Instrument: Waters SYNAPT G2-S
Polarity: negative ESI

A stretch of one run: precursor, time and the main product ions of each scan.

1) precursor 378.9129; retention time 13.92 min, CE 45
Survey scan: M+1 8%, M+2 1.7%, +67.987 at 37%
76.9693 60
86.9753 68
102.9712 32
116.9308 18
118.9664 35
125.0594 15
130.9657 100
132.9054 19
132.9265 23
134.9039 15
134.9573 16
135.9021 15
146.9638 31
150.8955 14
152.9151 38
153.9162 19
154.9112 19
154.9460 23
160.9216 52
172.8820 16
172.9032 16
194.8296 16
199.8908 32
205.9917 27
207.8574 65
208.8630 20
248.8496 21
361.7601 16

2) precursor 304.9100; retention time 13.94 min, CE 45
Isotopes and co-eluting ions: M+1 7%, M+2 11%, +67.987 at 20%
116.9518 37
118.9669 35
130.9687 40
132.9098 39
136.9364 28
143.8980 52
147.8894 26
147.9020 26
176.9184 65
178.9057 26
180.9059 35
198.0666 100
207.8546 28
225.8619 39
261.8171 32

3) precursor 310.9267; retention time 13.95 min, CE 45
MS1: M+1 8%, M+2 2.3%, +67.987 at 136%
86.9726 100
94.9820 81
102.9702 41
118.9469 51
119.0491 51
132.9053 53
158.8755 62
172.9060 59
183.0089 41
192.0660 41
205.8670 41
206.8581 49
222.8813 84

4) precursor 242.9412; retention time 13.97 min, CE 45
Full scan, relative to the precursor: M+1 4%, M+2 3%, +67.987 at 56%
76.9690 75
77.9590 69
159.8898 67
170.0291 100
207.8546 67
226.8754 63

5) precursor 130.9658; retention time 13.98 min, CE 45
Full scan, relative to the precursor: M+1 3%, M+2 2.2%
68.2279 100

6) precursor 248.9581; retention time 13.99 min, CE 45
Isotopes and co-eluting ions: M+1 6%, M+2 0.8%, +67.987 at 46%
51.2434 57
99.9252 60
100.9328 49
120.1708 100
166.8609 54

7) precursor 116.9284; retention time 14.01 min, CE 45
99.9252 100
100.9271 77
105.4681 50

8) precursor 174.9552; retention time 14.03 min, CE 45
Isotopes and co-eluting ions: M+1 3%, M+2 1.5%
50.0579 63
59.0409 39
72.8916 41
137.8794 100
140.0131 34
148.9343 39

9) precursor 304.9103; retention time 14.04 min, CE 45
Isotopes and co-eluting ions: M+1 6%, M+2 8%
86.9571 48
130.9652 100
132.9035 76
132.9271 50
147.9023 30
148.8969 78
155.9436 54
161.8929 41
167.8638 43
172.8910 46
178.9047 67
194.9348 30
207.8564 71
207.8623 76
208.8626 33
208.8736 41
224.9847 59
237.1979 67
267.7913 41
268.8266 35

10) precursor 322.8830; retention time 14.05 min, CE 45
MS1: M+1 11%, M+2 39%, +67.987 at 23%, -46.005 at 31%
76.9715 28
86.9748 31
100.8580 12
102.9684 37
104.9303 14
116.9349 47
128.9159 15
132.9032 23
132.9283 100
134.9038 14
144.9593 18
146.9625 53
148.8977 26
148.9045 13
149.8992 18
150.9158 15
150.9393 18
160.9209 20
160.9268 20
172.8656 31
172.8857 13
174.8841 20
187.8652 13
190.8605 17
190.8770 15
196.9038 23
204.8553 31
314.8202 16

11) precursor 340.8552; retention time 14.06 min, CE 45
76.9684 9
94.9789 25
100.9578 15
102.9374 9
108.9995 13
114.9689 9
132.9040 76
132.9259 9
133.9040 11
136.9390 11
146.9058 15
146.9229 9
147.8890 9
147.9019 41
148.9003 100
149.0478 9
149.0861 9
166.9104 12
206.8316 10
206.8563 12
206.8692 9
207.8593 18
208.8649 38
209.8640 10
210.8549 21
210.9024 25
212.8794 14
287.8270 14

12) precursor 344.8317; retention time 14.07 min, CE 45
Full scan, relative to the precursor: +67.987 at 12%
76.9700 34
116.9509 72
132.9061 100
136.9572 32
146.9613 43
148.8997 62
186.8660 42
192.8913 30
232.8266 30
268.7281 49
281.7891 28
289.8297 70

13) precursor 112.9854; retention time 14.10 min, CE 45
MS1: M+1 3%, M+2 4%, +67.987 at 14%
91.4761 29
92.3880 100
94.0974 68
95.9128 44
99.9260 72

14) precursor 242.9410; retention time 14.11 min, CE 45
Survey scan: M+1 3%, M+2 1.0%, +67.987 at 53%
68.4131 37
87.3901 34
132.9293 34
136.9400 100
148.9008 90
192.7454 37

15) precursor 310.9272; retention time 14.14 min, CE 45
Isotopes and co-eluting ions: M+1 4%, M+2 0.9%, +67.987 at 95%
76.9695 71
84.9643 31
86.9767 100
94.9201 62
94.9820 46
102.9733 75
116.9326 50
118.9392 46
130.9634 88
132.9279 67
136.9347 40
146.9627 29
148.9014 38
150.9362 31
159.8885 81
187.8564 52
203.8641 33
208.8599 31
226.8787 31
234.8170 40

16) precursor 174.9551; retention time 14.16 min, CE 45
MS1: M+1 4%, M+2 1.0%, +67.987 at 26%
62.4575 77
111.7857 50
127.2444 63
166.5634 100

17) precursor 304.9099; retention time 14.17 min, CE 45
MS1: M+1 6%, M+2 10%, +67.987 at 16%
76.9681 26
86.9788 24
131.9719 33
132.9053 30
143.8980 21
144.9028 18
146.0723 24
146.9030 29
148.8989 100
150.9143 38
178.9085 48
196.8762 42
196.9008 46
196.9078 53
197.9021 23
207.8539 61
207.8589 79
208.8660 37
209.2496 23
220.8641 18
268.8333 19

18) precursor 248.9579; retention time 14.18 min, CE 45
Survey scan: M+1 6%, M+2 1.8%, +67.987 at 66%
136.9219 100
159.8923 100

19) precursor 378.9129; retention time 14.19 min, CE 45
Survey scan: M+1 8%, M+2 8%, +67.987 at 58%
86.9785 26
94.9807 57
95.9817 28
102.9697 21
118.9661 24
128.0424 21
130.9646 100
131.9669 21
133.9002 18
146.9587 35
147.8930 31
149.9867 20
150.8980 58
152.9124 45
160.9233 17
166.8654 31
174.8796 18
177.9094 40
199.8541 16
203.8241 37
203.8608 16
206.8551 16
206.8709 33
208.8660 21
210.8595 15
217.8448 18
227.8616 45
229.8906 16

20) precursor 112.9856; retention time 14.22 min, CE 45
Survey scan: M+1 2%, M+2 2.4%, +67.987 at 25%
57.8598 39
75.8579 100
99.3708 58

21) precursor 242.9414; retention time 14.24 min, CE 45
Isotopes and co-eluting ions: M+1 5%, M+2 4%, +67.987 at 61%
86.9768 36
133.0713 34
145.8275 34
149.9017 40
150.8936 45
164.8931 100
209.8653 57
218.0326 100

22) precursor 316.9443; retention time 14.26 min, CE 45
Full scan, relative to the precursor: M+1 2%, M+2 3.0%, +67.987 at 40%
102.9689 21
135.9131 16
136.9306 19
136.9346 25
137.9348 20
146.8914 16
149.1573 18
164.8725 16
169.0669 20
169.8980 14
208.8598 16
208.8670 100
209.8614 25
209.8687 18
263.8296 38
280.7918 24

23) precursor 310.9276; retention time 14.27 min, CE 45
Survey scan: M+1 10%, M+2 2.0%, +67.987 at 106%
76.9685 63
130.9666 20
132.9041 16
134.9021 33
136.9396 20
138.9399 19
142.1866 16
144.9411 27
146.9047 15
148.8982 100
152.8901 26
178.9025 16
204.8344 54
208.8690 16
209.8595 23
248.8445 22

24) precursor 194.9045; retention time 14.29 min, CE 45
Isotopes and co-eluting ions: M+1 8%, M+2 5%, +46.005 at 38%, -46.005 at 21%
89.0132 92
96.1007 54
109.8686 88
132.9079 81
148.8996 100

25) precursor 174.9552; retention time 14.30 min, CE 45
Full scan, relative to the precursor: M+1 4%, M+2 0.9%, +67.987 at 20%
99.1270 100

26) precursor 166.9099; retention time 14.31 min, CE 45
147.8877 33
147.8930 100

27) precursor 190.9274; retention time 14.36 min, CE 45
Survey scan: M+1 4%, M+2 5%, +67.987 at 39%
60.4379 100

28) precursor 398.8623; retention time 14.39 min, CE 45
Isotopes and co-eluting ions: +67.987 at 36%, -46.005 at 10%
96.1001 26
130.8884 28
132.9046 100
145.8767 12
148.8988 61
150.9165 61
151.9392 15
152.8922 18
166.8651 32
174.8833 20
176.8939 15
186.8742 12
191.1063 28
200.9330 15
206.8740 19
208.8661 26
224.8393 13
226.8248 19
238.8003 12
239.7916 38
240.7844 21
248.9375 17
268.8355 15
269.7827 14
284.7934 14
298.7587 17
324.7853 13
364.7188 17

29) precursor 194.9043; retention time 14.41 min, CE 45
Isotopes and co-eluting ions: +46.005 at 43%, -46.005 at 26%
89.8732 100
146.9037 52
148.8995 49
170.9288 91

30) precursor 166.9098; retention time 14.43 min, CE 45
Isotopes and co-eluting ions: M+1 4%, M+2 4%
94.0232 100
147.8917 27
148.8997 43
